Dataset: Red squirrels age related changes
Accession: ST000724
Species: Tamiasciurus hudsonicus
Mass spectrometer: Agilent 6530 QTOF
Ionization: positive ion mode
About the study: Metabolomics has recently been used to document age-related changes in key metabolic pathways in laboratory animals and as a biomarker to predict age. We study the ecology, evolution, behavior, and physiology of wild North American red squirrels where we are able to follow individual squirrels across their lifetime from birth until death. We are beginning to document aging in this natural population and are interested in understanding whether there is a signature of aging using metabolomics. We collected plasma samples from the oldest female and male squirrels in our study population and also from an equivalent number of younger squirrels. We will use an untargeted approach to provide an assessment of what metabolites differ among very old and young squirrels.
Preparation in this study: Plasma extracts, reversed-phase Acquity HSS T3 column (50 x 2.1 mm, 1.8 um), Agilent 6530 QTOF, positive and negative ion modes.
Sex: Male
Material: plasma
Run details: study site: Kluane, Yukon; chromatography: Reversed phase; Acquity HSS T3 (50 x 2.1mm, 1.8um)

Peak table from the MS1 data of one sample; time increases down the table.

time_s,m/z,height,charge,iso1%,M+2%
1390,416.373,3.8e3,-,-,-
1390,129.055,3.8e3,-,-,-
1390,875.037,3.3e3,-,-,-
1390,455.269,3.2e3,-,-,-
1390,457.264,3.1e3,-,-,-
1390,287.237,9.2e3,-,-,-
1390,179.109,7.0e3,-,-,-
1390,336.291,4.8e3,-,-,-
1390,724.506,3.4e3,-,-,-
1391,447.762,9.3e3,2,67,-
1391,844.034,3.6e3,1,71,-
1391,429.767,3.6e3,2,39,-
1391,421.757,3.3e3,-,-,-
1391,827.557,8.2e3,-,-,-
1391,853.554,8.0e3,-,-,-
1391,414.253,7.0e3,-,-,-
1391,845.579,5.9e3,-,-,-
1391,416.754,4.5e3,2,52,-
1391,383.331,4.2e3,-,-,-
1391,852.039,3.6e3,1,80,-
1391,807.552,3.5e3,-,-,-
1391,865.038,3.1e3,-,-,-
1392,445.329,2.1e4,1,31,-
1392,448.767,6.9e3,2,51,-
1392,754.531,5.6e3,1,53,-
1392,440.375,3.8e3,-,-,-
1392,317.246,7.2e3,-,-,-
1392,187.622,5.1e3,-,-,-
1392,580.432,4.5e3,-,-,-
1393,167.109,1.5e4,2,21,-
1393,263.237,1.4e4,1,22,-
1393,844.574,1.2e4,1,66,-
1393,314.237,7.5e3,-,-,-
1393,445.758,4.3e3,-,-,-
1393,245.228,4.1e3,-,-,-
1393,854.053,3.9e3,-,-,-
1393,439.765,3.3e3,-,-,-
1394,862.566,1.9e4,1,56,-
1394,436.768,1.7e4,2,57,-
1394,437.760,8.2e3,-,-,-
